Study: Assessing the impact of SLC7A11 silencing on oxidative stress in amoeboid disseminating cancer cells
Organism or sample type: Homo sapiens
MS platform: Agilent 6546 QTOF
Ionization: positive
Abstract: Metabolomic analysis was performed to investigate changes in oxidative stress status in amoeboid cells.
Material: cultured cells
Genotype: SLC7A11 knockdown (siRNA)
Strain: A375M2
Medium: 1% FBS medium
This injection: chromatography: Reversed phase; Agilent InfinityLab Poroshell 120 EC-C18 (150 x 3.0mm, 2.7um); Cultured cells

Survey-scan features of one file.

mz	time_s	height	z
1032.173	666	5.5e3	-
968.528	667	7.6e3	-
972.107	668	9.2e3	-
1111.260	668	7.1e3	-
972.359	668	6.9e3	-
922.259	668	6.1e3	-
1031.726	668	5.1e3	-
802.728	668	5.0e3	-
942.341	669	6.8e3	-
1014.904	669	5.6e3	-
1022.645	669	5.1e3	-
846.688	669	5.1e3	-
1029.176	669	4.7e3	-
968.433	670	7.3e3	-
970.896	670	6.9e3	-
921.999	670	6.6e3	-
879.653	670	6.5e3	-
1029.059	670	6.0e3	-
1024.789	670	5.9e3	-
972.486	670	5.5e3	-
1029.439	670	5.2e3	-
1016.509	671	6.8e3	-
1034.282	671	6.4e3	-
1099.231	671	5.6e3	-
922.153	671	5.5e3	-
972.229	671	5.2e3	-
1031.557	671	4.9e3	-
971.850	672	7.0e3	-
1024.513	672	6.7e3	-
1028.667	672	5.9e3	-
970.634	672	4.9e3	-
304.152	673	9.6e3	-
970.738	673	7.2e3	-
1024.605	673	6.5e3	-
288.178	674	1.2e4	-
1024.448	674	6.0e3	-
922.010	674	4.8e3	-
1024.665	675	6.4e3	-
970.794	675	5.3e3	1
1024.555	675	5.2e3	-
1092.247	675	5.2e3	-
1036.561	675	5.0e3	-
297.085	676	1.5e4	-
120.080	676	4.9e3	-
275.104	677	7.3e3	-
970.527	677	5.7e3	-
196.915	678	9.7e3	-
786.758	678	4.7e3	-
103.955	678	4.7e3	-
309.124	679	2.6e4	-
353.113	680	1.2e4	-
386.129	680	1.1e4	-
978.682	681	4.9e3	-
295.149	681	4.9e3	-
360.199	682	1.2e4	-
1035.717	682	4.8e3	-
146.059	683	1.3e4	-
118.064	683	1.1e4	-
158.082	683	1.1e4	-
1020.070	683	5.4e3	-
352.124	684	1.6e4	-
132.079	684	1.3e4	-
130.064	684	8.5e3	-
144.079	684	8.3e3	-
143.071	684	6.1e3	-
252.863	684	5.9e3	-
376.900	684	5.0e3	-
258.880	685	9.5e3	-
742.805	685	5.0e3	-
642.733	685	4.7e3	-
456.824	686	1.4e4	-
242.915	686	1.3e4	-
140.949	686	1.3e4	-
450.807	686	1.2e4	-
604.788	686	9.4e3	-
282.891	686	7.9e3	-
440.859	686	6.6e3	-
410.814	686	6.5e3	-
233.889	686	5.2e3	-
434.841	687	1.9e4	-
304.884	687	9.9e3	-
136.930	687	8.8e3	-
626.766	687	8.6e3	-
632.783	687	8.0e3	-
264.897	687	7.9e3	-
118.927	687	7.6e3	-
648.750	687	7.6e3	-
118.946	687	7.4e3	-
326.866	687	6.9e3	-
418.876	687	6.5e3	-
670.731	687	6.2e3	-
824.710	687	6.0e3	-
654.767	687	5.9e3	-
478.805	687	5.2e3	-
566.841	688	2.1e4	-
374.902	688	1.5e4	-
372.868	688	1.0e4	-
610.803	688	9.7e3	-
352.932	688	7.9e3	-
394.849	688	6.8e3	-
396.891	688	6.5e3	-
229.139	688	6.4e3	-
414.839	688	5.9e3	-
780.749	688	5.3e3	-
462.839	688	4.9e3	-
808.751	688	4.7e3	-
654.756	689	5.1e3	-
249.155	690	7.9e3	-
204.038	690	5.8e3	-
602.025	690	5.7e3	-
749.990	691	1.5e4	-
536.082	691	1.3e4	-
596.009	691	1.2e4	-
580.043	691	1.0e4	-
771.970	691	8.9e3	-
558.053	691	8.8e3	-
136.041	691	8.6e3	-
374.914	691	7.5e3	-
793.952	691	7.3e3	-
269.133	691	6.3e3	-
787.938	691	5.3e3	-
756.004	691	4.8e3	-
318.109	692	9.4e3	-
444.070	692	7.8e3	-
719.231	692	7.2e3	-
381.185	692	5.2e3	-
445.360	693	1.7e4	-
295.068	693	7.6e3	-
240.147	694	1.7e4	-
130.064	695	2.3e4	-
132.080	695	2.2e4	-
158.082	695	1.8e4	-
146.059	695	1.2e4	-
144.079	695	1.2e4	-
505.039	695	8.8e3	-
115.053	695	7.9e3	-
213.071	695	7.8e3	-
146.095	695	7.5e3	-
143.071	695	6.9e3	-
103.053	696	1.7e4	-
117.056	696	1.4e4	-
120.079	696	1.3e4	-
104.048	696	1.0e4	-
341.190	696	5.7e3	-
337.123	698	1.2e4	-
110.008	700	5.3e3	-
443.186	702	2.5e4	-
275.104	703	2.1e4	-
986.229	703	7.5e3	-
251.123	703	6.0e3	-
990.718	704	6.7e3	-
962.723	704	5.3e3	-
989.892	704	4.8e3	-
1168.581	705	8.5e3	-
1071.605	705	6.9e3	-
993.869	705	6.7e3	-
912.209	705	6.6e3	-
1052.611	705	6.4e3	-
1169.037	705	6.4e3	-
986.149	705	6.4e3	-
913.747	705	5.0e3	-
345.185	706	9.9e3	-
1170.751	706	7.6e3	-
1071.445	706	7.6e3	-
910.601	706	6.9e3	-
1168.945	706	6.3e3	-
1071.367	706	6.1e3	-
1074.864	706	5.7e3	3
1071.197	706	5.6e3	3
1168.853	706	5.3e3	-
1076.443	706	4.9e3	-
376.890	706	4.7e3	-
1073.198	707	7.3e3	-
1073.040	707	6.5e3	2
910.684	707	6.4e3	-
1073.447	707	5.6e3	-
992.486	707	5.3e3	-
1172.573	708	6.0e3	-
1066.619	708	4.7e3	-
1073.276	709	7.1e3	-
1172.669	709	7.1e3	-
1170.585	709	5.8e3	-
1073.118	710	5.8e3	-
475.320	710	5.4e3	-
1168.491	711	5.2e3	-
239.087	712	1.3e4	-
632.784	712	5.1e3	-
134.070	713	1.6e4	-
1203.684	715	6.6e3	-
186.057	716	2.1e4	-
1120.189	716	2.0e4	-
1203.265	716	1.5e4	-
1051.927	716	1.5e4	1
1053.177	716	1.4e4	-
1294.215	716	1.3e4	-
988.519	716	1.2e4	-
1294.059	716	1.2e4	-
988.584	716	1.2e4	-
1201.860	716	1.2e4	-
1200.630	716	1.1e4	1
1204.979	716	1.1e4	-
1123.452	716	1.1e4	1
988.646	716	1.0e4	-
1052.053	716	9.9e3	-
1295.594	716	9.4e3	-
988.462	716	9.2e3	-
1201.488	716	9.0e3	2
1124.922	716	8.7e3	1
1133.522	716	8.2e3	-
1134.972	716	8.0e3	-
989.748	716	8.0e3	-
1064.302	716	7.4e3	-
1400.154	716	7.2e3	-
1065.231	716	6.8e3	-
1050.494	717	2.5e4	1
1121.788	717	2.3e4	-
1051.739	717	2.3e4	1
1120.257	717	2.2e4	-
1200.275	717	2.2e4	-
1201.916	717	2.1e4	-
1050.431	717	2.1e4	-
1051.802	717	2.1e4	1
1200.202	717	2.0e4	-
1050.365	717	2.0e4	-
1121.922	717	2.0e4	-
1201.841	717	1.9e4	-
1050.307	717	1.9e4	-
1200.132	717	1.9e4	-
1051.866	717	1.9e4	1
1121.718	717	1.9e4	-
1121.523	717	1.9e4	3
1201.772	717	1.8e4	-
1123.181	717	1.8e4	1
1121.656	717	1.8e4	3
1200.415	717	1.8e4	-
1120.589	717	1.8e4	1
1050.243	717	1.8e4	-
1203.338	717	1.7e4	-
1051.678	717	1.7e4	-
1200.061	717	1.7e4	2
1122.057	717	1.7e4	1
1203.415	717	1.6e4	-
1123.254	717	1.6e4	-
1050.554	717	1.5e4	1
1292.520	717	1.5e4	-
1052.990	717	1.5e4	-
1199.993	717	1.5e4	2
1123.118	717	1.5e4	-
1203.201	717	1.4e4	-
988.698	717	1.4e4	-
1053.056	717	1.4e4	-
1292.447	717	1.4e4	-
1204.915	717	1.3e4	-
1292.371	717	1.3e4	-
1054.422	717	1.3e4	-
1122.120	717	1.3e4	-
1051.987	717	1.3e4	-
1292.680	717	1.2e4	-
1120.724	717	1.2e4	-
1203.129	717	1.2e4	2
989.994	717	1.2e4	-
1124.586	717	1.2e4	-
1053.298	717	1.1e4	-
988.815	717	1.1e4	1
1292.754	717	1.1e4	-
1292.601	717	1.1e4	-
1131.917	717	1.1e4	-
1054.492	717	1.1e4	-
989.929	717	1.1e4	-
1122.989	717	1.1e4	3
1204.839	717	1.1e4	-
1124.712	717	1.1e4	-
1124.526	717	1.1e4	-
1295.825	717	1.1e4	-
1294.290	717	1.1e4	-
989.877	717	1.0e4	-
1204.766	717	1.0e4	-
1050.740	717	9.9e3	-
1294.445	717	9.8e3	-
1294.369	717	9.7e3	-
1400.070	717	9.7e3	-
990.106	717	9.5e3	-
988.757	717	9.5e3	-
1054.544	717	9.4e3	-
1293.982	717	9.4e3	-
1203.704	717	9.1e3	1
1126.058	717	9.0e3	-
1126.182	717	8.9e3	-
1204.554	717	8.9e3	2
1064.047	717	8.7e3	-
1292.905	717	8.7e3	1
1200.855	717	8.5e3	-
1202.117	717	8.5e3	-
1295.681	717	8.3e3	-
1122.854	717	8.2e3	3
1216.127	717	8.0e3	-
991.278	717	7.9e3	-
1204.622	717	7.7e3	-
1205.201	717	7.5e3	-
1137.509	717	7.0e3	-
1214.553	717	6.9e3	-
1132.520	717	6.8e3	-
1214.411	717	6.7e3	-
1296.062	717	6.6e3	-
1121.727	718	2.3e4	-
1200.345	718	2.3e4	-
1051.616	718	2.1e4	-
1050.177	718	1.7e4	-
1123.388	718	1.7e4	1
1201.692	718	1.6e4	2
1053.238	718	1.5e4	1
1120.122	718	1.5e4	3
1050.381	718	1.5e4	-
1053.115	718	1.3e4	1
1201.709	718	1.3e4	3
1122.002	718	1.3e4	-
1050.125	718	1.3e4	2
1292.294	718	1.3e4	-
1201.557	718	1.3e4	2
1120.201	718	1.2e4	3
1203.486	718	1.2e4	-
1124.653	718	1.2e4	-
1294.132	718	1.1e4	-
1292.829	718	1.1e4	-
1119.984	718	1.0e4	3
1124.785	718	1.0e4	-
990.045	718	1.0e4	-
1400.231	718	9.9e3	-
1202.278	718	9.7e3	-
1136.315	718	9.7e3	-
1202.137	718	9.7e3	-
1123.644	718	9.3e3	-
1136.390	718	9.1e3	-
1054.610	718	9.1e3	-
1135.055	718	9.0e3	-
1295.984	718	8.7e3	-
1199.979	718	8.7e3	-
1124.853	718	8.7e3	1
1295.901	718	8.3e3	-
991.229	718	8.3e3	-
1132.320	718	8.1e3	-
1053.427	718	7.8e3	-
1133.391	718	7.7e3	3
1054.368	718	7.5e3	-
1134.841	718	7.3e3	-
1137.839	718	6.6e3	-
1212.629	718	5.9e3	-
1203.052	719	1.3e4	2
335.208	719	1.3e4	-
1136.251	719	8.2e3	-
1204.996	719	7.5e3	-
345.184	719	7.1e3	-
244.155	720	2.4e4	-
1130.053	720	8.3e3	-
1217.480	720	7.9e3	-
1123.274	720	7.6e3	-
1128.577	720	6.8e3	-
1053.620	720	5.5e3	-
1200.617	721	9.0e3	-
1121.797	721	8.5e3	-
202.922	722	5.0e3	-
279.118	723	1.1e4	-
195.110	723	6.8e3	-
443.185	723	6.8e3	-
588.818	723	6.2e3	-
335.095	724	1.4e4	-
103.053	725	1.5e4	-
130.064	725	1.2e4	-
104.048	725	1.0e4	-
146.095	725	8.3e3	-
505.040	725	7.3e3	-
372.149	726	2.5e4	-
239.964	726	5.6e3	-
246.932	726	4.7e3	-
389.211	727	7.1e3	-
196.915	727	6.9e3	-
881.515	731	6.2e3	-
818.693	731	5.5e3	-
450.806	732	5.7e3	-
881.440	732	5.1e3	-
331.205	733	1.9e4	-
433.236	734	7.4e3	-
1012.494	736	8.2e3	-
868.076	736	5.5e3	-
934.684	737	1.1e4	-
934.606	737	8.7e3	-
936.380	737	8.1e3	-
869.566	737	7.3e3	-
868.138	737	7.2e3	-
1104.532	737	6.8e3	-
1014.405	737	6.5e3	-
810.398	737	5.9e3	-
868.061	738	8.5e3	-
934.915	738	8.3e3	-
869.632	738	8.1e3	-
869.702	738	7.5e3	-
566.839	738	6.9e3	-
936.446	738	6.9e3	-
868.276	738	6.7e3	-
1016.235	738	6.3e3	-
